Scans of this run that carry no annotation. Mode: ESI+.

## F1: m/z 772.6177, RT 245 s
89.0661 2; 177.1101 2; 184.0719 19; 503.3011 4; 754.4694 6
754.5436 43; 755.5954 22; 772.6154 100

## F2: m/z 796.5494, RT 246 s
184.0728 12; 737.4559 3; 737.5038 3; 778.5400 64; 796.5558 100

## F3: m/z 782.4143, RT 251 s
124.9948 1; 184.0731 11; 392.3145 1; 413.2724 1; 722.3735 1
722.4228 1; 747.4698 1; 764.5061 5; 764.5834 1; 782.4182 100

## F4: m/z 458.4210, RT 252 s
88.1125 98; 315.1795 24; 398.2706 5; 398.2944 28; 423.3185 4
423.4056 4; 441.3135 34; 441.3412 17; 458.4219 100

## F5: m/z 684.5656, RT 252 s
119.0873 2; 133.0863 2; 220.1826 2; 602.4155 2; 643.2805 2
667.3422 3; 667.4974 2; 667.5324 12; 667.5647 3; 684.5573 100

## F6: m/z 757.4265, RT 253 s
59.0646 1; 184.0757 1; 367.2402 4; 739.5814 2; 757.4358 100

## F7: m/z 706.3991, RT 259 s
88.1134 10; 184.0740 3; 413.2629 3; 415.3219 2; 428.2968 2
648.5412 5; 653.4252 3; 689.4269 6; 689.5214 2; 706.4058 100

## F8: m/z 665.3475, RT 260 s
88.1148 8; 119.0872 10; 133.0620 6; 237.1659 12; 411.1841 11
413.1889 6; 429.1822 7; 531.2701 12; 605.3040 7; 665.3523 100

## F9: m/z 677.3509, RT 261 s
59.0603 6; 101.1070 4; 184.0784 4; 558.1890 5; 579.5231 6
616.1570 7; 617.1806 100; 617.4344 12; 617.4619 10; 677.3517 83

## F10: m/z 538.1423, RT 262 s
207.0340 40; 223.0623 100; 225.0507 7; 281.0513 85; 297.0859 18
299.0632 10; 341.0033 5; 503.1180 7; 521.1215 41; 538.1479 45

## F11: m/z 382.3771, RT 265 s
59.0621 34; 88.1147 5; 102.1245 8; 103.0893 5; 104.0729 4
299.1552 3; 324.2350 5; 324.3161 9; 365.3448 4; 382.3784 100

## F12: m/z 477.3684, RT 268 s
59.0626 19; 86.0722 1; 88.1148 1; 111.0862 2; 149.0280 3
376.3014 4; 415.0120 1; 435.1601 3; 436.3129 1; 477.3658 100

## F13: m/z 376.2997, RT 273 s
256.9712 17; 341.3041 68; 359.3213 56; 376.2948 100

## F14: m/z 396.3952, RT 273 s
59.0623 88; 118.1239 4; 379.3082 6; 396.3958 100

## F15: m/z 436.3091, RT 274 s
149.0239 14; 161.1318 4; 261.1399 4; 376.2678 5; 376.2892 5
377.1383 5; 391.2867 13; 419.1672 100; 419.3155 13

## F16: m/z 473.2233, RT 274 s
147.0200 11; 147.1167 4; 165.0304 5; 210.9911 3; 229.0014 4
305.0341 6; 361.0969 13; 417.1597 100; 473.2230 49

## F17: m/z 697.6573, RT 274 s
59.0601 6; 184.0727 10; 360.3220 100; 514.4284 8; 582.5483 23
612.4316 12; 638.4439 9; 656.3008 23

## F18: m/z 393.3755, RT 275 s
71.0862 6; 109.1023 25; 149.0232 96; 150.0264 100; 151.0279 61
167.0299 10; 168.0379 16; 169.0367 11; 281.1751 6; 393.3742 51

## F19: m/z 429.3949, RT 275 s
67.0583 6; 109.1026 47; 127.1119 12; 180.9988 6; 393.3693 42
393.3947 4; 411.3852 100; 412.3908 6; 429.3979 10

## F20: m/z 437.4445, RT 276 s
149.0238 12; 217.0535 9; 261.0435 22; 350.3510 9; 377.1271 48
377.1611 9; 392.2777 15; 419.1725 15; 420.1661 100; 420.3106 17

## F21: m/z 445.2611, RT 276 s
129.0565 7; 167.0776 9; 178.9999 13; 304.9083 11; 410.3791 13
427.2565 100; 427.3584 15; 428.3757 13

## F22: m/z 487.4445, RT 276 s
59.0623 35; 97.0763 10; 147.0823 7; 159.1121 10; 427.2471 33
429.3365 12; 469.3386 6; 469.3615 17; 469.3834 34; 487.4480 100

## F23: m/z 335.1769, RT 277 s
149.0220 14; 199.1567 7; 201.1666 15; 213.1647 11; 215.1391 22
256.1822 8; 271.1899 6; 271.2070 39; 279.1231 15; 335.1801 100

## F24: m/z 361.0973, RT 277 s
147.0199 9; 163.0726 21; 223.0448 8; 223.0591 17; 249.0663 8
300.9969 9; 301.1491 21; 305.0244 7; 305.0508 20; 361.0972 100

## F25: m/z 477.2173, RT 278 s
213.1642 3; 215.1423 8; 223.0524 10; 243.1740 3; 271.2069 15
279.1138 21; 305.0352 12; 335.1779 48; 361.0962 35; 417.1595 100

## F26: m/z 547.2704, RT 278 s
59.0666 8; 442.8815 42; 487.2282 11; 547.2736 100

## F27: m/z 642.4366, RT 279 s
119.0845 10; 385.2992 7; 505.3672 5; 511.1951 7; 513.2025 12
568.2578 11; 569.2689 14; 625.3245 100; 625.4095 58; 642.4436 27

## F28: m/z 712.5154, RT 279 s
88.1136 58; 89.1158 20; 175.1100 14; 643.2697 18; 668.3210 37
694.4922 29; 712.5170 100

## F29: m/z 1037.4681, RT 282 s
335.1730 4; 417.1554 12; 417.1973 4; 509.1746 5; 509.1935 5
565.2551 13; 621.3122 95; 643.2995 8; 644.2962 4; 1037.4714 100

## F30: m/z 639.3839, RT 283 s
335.1775 8; 336.1816 10; 453.1242 8; 454.1279 11; 509.1860 18
510.1893 28; 565.2495 11; 566.2523 37; 621.3123 9; 622.3148 100

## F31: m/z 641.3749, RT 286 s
511.1928 9; 512.1947 12; 567.2562 5; 568.2588 13; 623.3199 7
624.3226 100

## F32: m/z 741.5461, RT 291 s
119.0285 1; 184.0770 2; 361.2859 1; 558.4865 10; 659.2706 5
681.4150 1; 682.4839 15; 723.5053 1; 724.5755 1; 741.5560 100

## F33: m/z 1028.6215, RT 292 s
391.2850 5; 509.1884 5; 565.2484 7; 621.3126 100; 638.3395 43
1028.6244 24

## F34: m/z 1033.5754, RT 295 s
413.2676 40; 643.2950 54; 1033.5712 100

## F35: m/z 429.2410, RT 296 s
59.0620 5; 165.0895 11; 278.9050 1; 411.2806 1; 429.2407 100

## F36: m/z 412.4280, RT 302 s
59.0626 45; 88.1133 4; 100.1104 3; 301.1392 4; 377.3775 6
394.3117 3; 395.2652 5; 395.3575 5; 395.3957 29; 412.4293 100

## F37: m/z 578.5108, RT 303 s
281.2437 4; 301.1373 13; 507.4494 4; 515.4819 5; 525.4702 24
543.2859 4; 543.4799 58; 561.3703 4; 561.4907 100; 578.5129 75

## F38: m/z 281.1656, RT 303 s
121.0257 5; 123.0345 4; 149.0226 56; 150.0272 76; 151.0287 100
206.0880 10; 207.0887 20; 281.1659 28

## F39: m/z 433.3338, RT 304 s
57.0718 4; 71.0877 18; 85.1029 10; 141.1634 8; 149.0235 32
275.1683 11; 289.1769 4; 289.1917 4; 416.2126 16; 433.3388 100

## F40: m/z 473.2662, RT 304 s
59.0654 12; 281.1320 7; 413.2748 9; 417.1571 24; 417.1797 13
456.3560 9; 473.2657 100

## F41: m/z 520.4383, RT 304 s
88.1112 43; 130.0999 12; 433.1579 7; 503.3078 81; 520.4341 100

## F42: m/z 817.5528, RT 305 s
163.1142 3; 219.1728 8; 576.2675 5; 632.3394 14; 688.3961 40
697.5189 4; 744.4601 13; 759.5389 3; 800.5261 7; 817.5546 100

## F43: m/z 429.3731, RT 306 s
165.0882 97; 205.1219 23; 263.2814 5; 429.3763 100

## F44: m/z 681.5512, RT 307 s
433.1563 3; 474.4750 3; 498.4845 12; 509.1902 6; 565.2546 5
621.3159 21; 622.4772 22; 639.3190 3; 664.4427 6; 681.5527 100

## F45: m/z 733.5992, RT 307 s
184.0730 18; 675.5457 100; 733.6008 22

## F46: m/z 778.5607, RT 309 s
184.0736 100

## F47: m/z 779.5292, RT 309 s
184.0745 2; 371.3090 1; 514.4503 7; 514.4667 7; 638.4559 22
638.4951 2; 697.5222 47; 779.5406 100

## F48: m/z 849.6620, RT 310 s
184.0745 26; 666.4956 6; 666.5234 11; 675.5490 90; 789.4523 4
790.4990 14; 790.5333 4; 831.5572 5; 831.5869 5; 849.6624 100

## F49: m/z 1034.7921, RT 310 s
413.2683 37; 414.2715 35; 643.2801 35; 643.3101 27; 643.3291 18
644.2722 15; 644.3020 65; 644.3334 17; 697.5315 100; 1034.7976 29

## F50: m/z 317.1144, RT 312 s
98.9757 2; 102.0933 2; 128.9547 3; 221.0043 2; 246.2352 3
256.9669 21; 282.2348 7; 317.1159 100

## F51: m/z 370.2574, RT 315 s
118.9169 10; 162.9447 24; 173.1239 5; 184.0709 4; 239.1358 1
262.2487 20; 353.3357 6; 361.2477 12; 361.2623 21; 370.2577 100

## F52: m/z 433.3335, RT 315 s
71.0872 9; 85.1001 7; 121.0324 1; 127.1450 1; 149.0226 42
275.1687 13; 345.0548 2; 381.2353 4; 416.2248 7; 433.3342 100

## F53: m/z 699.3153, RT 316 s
184.0703 41; 639.4714 46; 640.4739 100; 675.5392 32

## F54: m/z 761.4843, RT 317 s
184.0718 21; 185.0766 7; 219.1743 43; 632.3403 12; 688.4022 32
702.5681 21; 703.5711 100; 723.5497 6; 744.4675 20; 761.4944 78

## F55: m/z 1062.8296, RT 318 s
184.0712 15; 540.4796 6; 664.4575 26; 664.4773 5; 701.5559 74
701.5829 45; 723.5392 97; 724.5364 6; 724.5583 14; 1062.8312 100

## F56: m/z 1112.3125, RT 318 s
540.4710 5; 664.4536 16; 723.5411 64; 724.5190 9; 724.5516 23
724.5783 6; 739.5243 5; 800.5468 10; 1082.2610 7; 1112.3154 100

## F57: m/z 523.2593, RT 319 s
107.0442 1; 107.0513 2; 131.0850 4; 144.0542 2; 145.0619 1
159.0235 8; 159.0792 21; 215.0822 14; 253.1174 4; 523.2624 100

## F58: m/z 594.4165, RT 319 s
119.0856 20; 177.0933 25; 249.2214 22; 309.2446 12; 427.3211 32
443.3174 47; 577.3734 12; 577.4005 52; 577.4641 6; 594.4243 100

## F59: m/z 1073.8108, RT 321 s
643.3367 12; 664.4695 16; 723.5442 100; 1055.7471 6; 1073.7957 26

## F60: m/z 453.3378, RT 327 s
187.0372 100; 435.3735 63

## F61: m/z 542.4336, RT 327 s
114.0665 24; 165.0860 1; 235.0262 1; 507.3351 21; 525.3484 1
542.4391 100

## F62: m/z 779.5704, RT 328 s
184.0732 100; 355.0714 16; 356.0700 24; 357.0700 23; 358.0710 18
371.1042 18; 372.1043 20; 373.0997 19; 432.0874 19; 744.1940 26

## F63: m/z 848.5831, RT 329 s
250.2478 2; 506.4946 14; 524.5037 3; 665.5102 9; 771.5241 4
788.5324 3; 789.5124 8; 830.6029 20; 831.5479 5; 848.5854 100

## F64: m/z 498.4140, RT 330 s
109.1028 6; 165.0921 63; 193.0847 21; 211.0956 33; 463.3798 100
498.4155 53

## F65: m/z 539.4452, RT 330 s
59.0625 52; 88.1132 10; 539.4463 100

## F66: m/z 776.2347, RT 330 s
281.0518 11; 297.0833 4; 341.0164 10; 355.0695 27; 371.1005 28
429.0902 15; 445.1203 15; 503.1088 11; 741.1981 14; 776.2378 100

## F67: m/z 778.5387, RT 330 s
184.0732 15; 281.0505 9; 355.0729 13; 357.0721 15; 371.1007 14
373.1009 15; 447.1201 10; 505.1113 10; 743.2047 16; 778.5376 100

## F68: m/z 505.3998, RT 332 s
59.0625 30; 167.0688 5; 505.3945 100

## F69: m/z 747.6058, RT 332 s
184.0720 23; 301.1429 6; 469.3137 2; 469.3404 2; 469.3601 4
689.5610 32; 729.5912 2; 729.6085 3; 730.5426 2; 747.6055 100

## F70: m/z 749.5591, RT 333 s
184.0717 1; 566.4929 11; 690.4896 18; 691.5835 1; 749.5623 100

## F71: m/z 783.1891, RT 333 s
184.0717 50; 185.0810 8; 783.1808 100

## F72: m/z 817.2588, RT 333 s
59.0652 6; 179.1101 6; 184.0716 2; 219.1705 13; 730.5311 46
758.4691 3; 759.5676 4; 800.4936 4; 800.5397 4; 817.2639 100

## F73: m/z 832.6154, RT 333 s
184.0717 68; 563.3620 15; 607.4111 15; 687.4766 24; 731.5344 23
750.5566 21; 773.4952 21; 773.5173 24; 774.5623 100; 774.5945 27

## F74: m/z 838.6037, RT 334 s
184.0743 8; 753.5205 5; 780.5562 100; 820.6274 6; 838.6155 44

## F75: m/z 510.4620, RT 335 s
59.0615 16; 119.0272 1; 121.0969 1; 184.0765 2; 223.0966 3
298.1612 1; 469.3263 10; 469.3753 1; 493.4683 4; 510.4658 100

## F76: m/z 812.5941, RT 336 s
184.0738 14; 752.5271 5; 754.5392 100; 794.6112 11; 812.6016 49

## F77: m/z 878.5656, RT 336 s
184.0732 6; 264.2719 3; 518.5044 2; 536.5102 11; 554.5121 2
601.5117 5; 698.5670 6; 774.5190 2; 860.6035 18; 878.5766 100

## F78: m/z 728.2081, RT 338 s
124.9982 4; 184.0743 100; 185.0793 9; 219.1725 36

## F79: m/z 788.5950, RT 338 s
184.0713 14; 730.5369 100; 788.5957 39

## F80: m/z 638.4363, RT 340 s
88.1134 6; 335.1773 9; 453.1190 5; 453.1359 4; 509.1863 19
565.2491 20; 621.3120 100; 638.4327 38

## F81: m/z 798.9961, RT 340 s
149.0176 4; 184.0769 100; 391.2611 6; 391.2988 24; 780.6359 17

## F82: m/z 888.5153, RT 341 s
184.0744 9; 757.5775 3; 806.5153 26; 830.5703 100; 888.5187 16

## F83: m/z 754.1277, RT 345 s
184.0726 100; 185.0801 7; 703.5542 13; 704.5819 20; 705.5898 7
725.5437 12; 725.5627 32; 726.5543 15; 726.5773 6; 727.5587 12

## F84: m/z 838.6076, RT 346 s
184.0734 10; 780.5580 100; 838.6112 26

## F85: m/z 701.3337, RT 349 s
184.0704 100; 184.0767 17; 184.0890 14; 683.5601 26

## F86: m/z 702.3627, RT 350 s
124.9952 5; 184.0725 100; 684.5605 6; 685.5506 6

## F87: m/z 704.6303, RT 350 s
125.0000 7; 184.0730 100; 185.0759 46; 686.5703 15; 702.3319 8

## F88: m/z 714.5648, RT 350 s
184.0751 25; 520.5096 7; 542.4796 11; 542.5029 7; 573.4656 11
573.4936 52; 573.5292 4; 666.4675 7; 666.5013 26; 703.5789 100

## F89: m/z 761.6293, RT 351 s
184.0729 20; 703.5776 100; 761.6243 20

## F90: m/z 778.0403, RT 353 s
184.0727 51; 185.0762 6; 595.4654 5; 719.4573 5; 719.4818 6
726.5468 5; 726.5675 4; 756.5551 100; 757.5468 5; 757.5738 4

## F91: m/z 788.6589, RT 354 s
184.0730 16; 361.2766 3; 603.5366 56; 647.5057 100; 730.5339 5

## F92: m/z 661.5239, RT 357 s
264.2676 11; 280.2613 5; 502.5054 30; 520.5094 85; 600.4623 3
600.5002 4; 643.5167 8; 643.5424 6; 661.5325 100

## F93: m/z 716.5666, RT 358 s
184.0722 15; 264.2677 6; 355.0683 2; 371.1027 2; 429.0877 2
518.4964 9; 536.5044 11; 575.4966 6; 698.5604 30; 716.5611 100

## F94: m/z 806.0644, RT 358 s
146.9822 8; 184.0732 100; 600.5050 11; 621.4887 9; 622.4917 73
745.4767 6; 746.4869 76; 802.9915 4; 804.0088 6; 804.5363 5

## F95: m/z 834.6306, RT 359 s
184.0728 79; 185.0767 9; 262.0506 5; 651.5471 5; 678.4728 7
689.4984 40; 775.5245 9; 776.5848 100; 788.5779 7; 831.9271 5

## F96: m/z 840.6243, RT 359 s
184.0731 10; 782.5726 100; 840.6246 31

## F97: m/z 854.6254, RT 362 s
184.0729 8; 489.2397 6; 649.5213 7; 671.5055 88; 795.5019 100
795.5901 14; 796.5786 16; 796.6128 8; 819.5656 6; 836.6141 22

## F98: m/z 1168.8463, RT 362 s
725.5433 8; 726.5599 13; 727.5726 7; 751.5598 14; 751.5795 19
751.6067 7; 804.5384 10; 804.5635 17; 828.5599 10; 1168.8424 100

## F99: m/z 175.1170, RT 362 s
60.0589 10; 70.0663 41; 71.0527 2; 72.0819 3; 112.0847 8
116.0722 14; 130.0982 9; 158.0881 5; 158.0982 5; 175.1194 100

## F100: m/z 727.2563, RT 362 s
146.9797 7; 543.4992 3; 544.5067 72; 667.5043 5; 668.5018 100

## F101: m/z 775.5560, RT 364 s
184.0721 6; 184.0849 4; 522.5249 3; 716.4778 12; 717.5864 3
717.6023 9; 775.5659 100

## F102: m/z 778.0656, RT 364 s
184.0692 31; 184.0854 10; 727.5561 7; 727.5904 3; 732.5532 100
732.5969 18; 778.0552 5

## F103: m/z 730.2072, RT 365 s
124.9995 3; 184.0721 100; 185.0791 6; 727.2610 3

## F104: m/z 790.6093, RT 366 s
184.0731 20; 649.5196 8; 732.5566 100

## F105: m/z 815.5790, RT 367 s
184.0737 16; 806.5715 100; 807.5742 92; 815.5754 12

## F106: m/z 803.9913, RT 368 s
184.0735 100; 185.0753 13; 603.5369 14; 621.4883 14; 745.4902 10
745.5588 9; 782.5725 93; 783.5685 77; 784.5627 23; 784.5898 14

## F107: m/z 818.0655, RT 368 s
184.0730 44; 645.4951 18; 646.4888 10; 759.5728 63; 769.4768 14
769.5041 10; 806.5754 100; 807.5512 11; 807.5796 69; 818.0736 20

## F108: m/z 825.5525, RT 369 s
184.0714 10; 478.3236 7; 550.3373 2; 583.4826 3; 767.5463 5
767.5838 24; 806.5862 10; 807.5482 2; 808.5934 2; 825.5540 100

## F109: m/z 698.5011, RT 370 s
119.0867 15; 413.3228 4; 561.3834 4; 681.4776 100; 698.5040 53

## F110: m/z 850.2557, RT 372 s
281.0522 9; 341.0196 13; 355.0715 43; 371.1028 27; 429.0801 7
429.0957 7; 445.1198 16; 503.0938 8; 815.2180 22; 850.2608 100

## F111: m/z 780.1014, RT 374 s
184.0733 40; 185.0770 4; 575.5120 7; 597.4865 29; 721.4822 39
758.5737 68; 759.5772 100; 760.5786 49; 761.5872 3; 778.0631 3

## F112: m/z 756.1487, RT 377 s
184.0734 100; 185.0758 7

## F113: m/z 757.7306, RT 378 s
184.0728 100; 756.1509 6

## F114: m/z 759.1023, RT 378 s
86.0973 3; 124.9996 7; 184.0724 100; 185.0751 6; 756.1502 3

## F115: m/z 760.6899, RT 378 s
124.9994 5; 184.0726 100; 185.0757 52; 186.0773 25; 758.1476 10

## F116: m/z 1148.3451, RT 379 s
184.0708 7; 721.4713 3; 721.5036 6; 753.5723 4; 758.5363 10
758.5757 56; 780.5506 100; 780.5913 9; 1148.3329 50

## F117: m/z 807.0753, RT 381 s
146.9822 7; 184.0732 100; 601.5214 12; 623.5014 42; 624.5128 8
747.4941 46; 748.4935 12; 782.5697 6; 804.9707 5; 805.5689 5

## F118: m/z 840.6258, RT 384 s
184.0735 14; 655.5707 11; 782.5693 100; 840.6169 57

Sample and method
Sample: run type: pooled QC
Data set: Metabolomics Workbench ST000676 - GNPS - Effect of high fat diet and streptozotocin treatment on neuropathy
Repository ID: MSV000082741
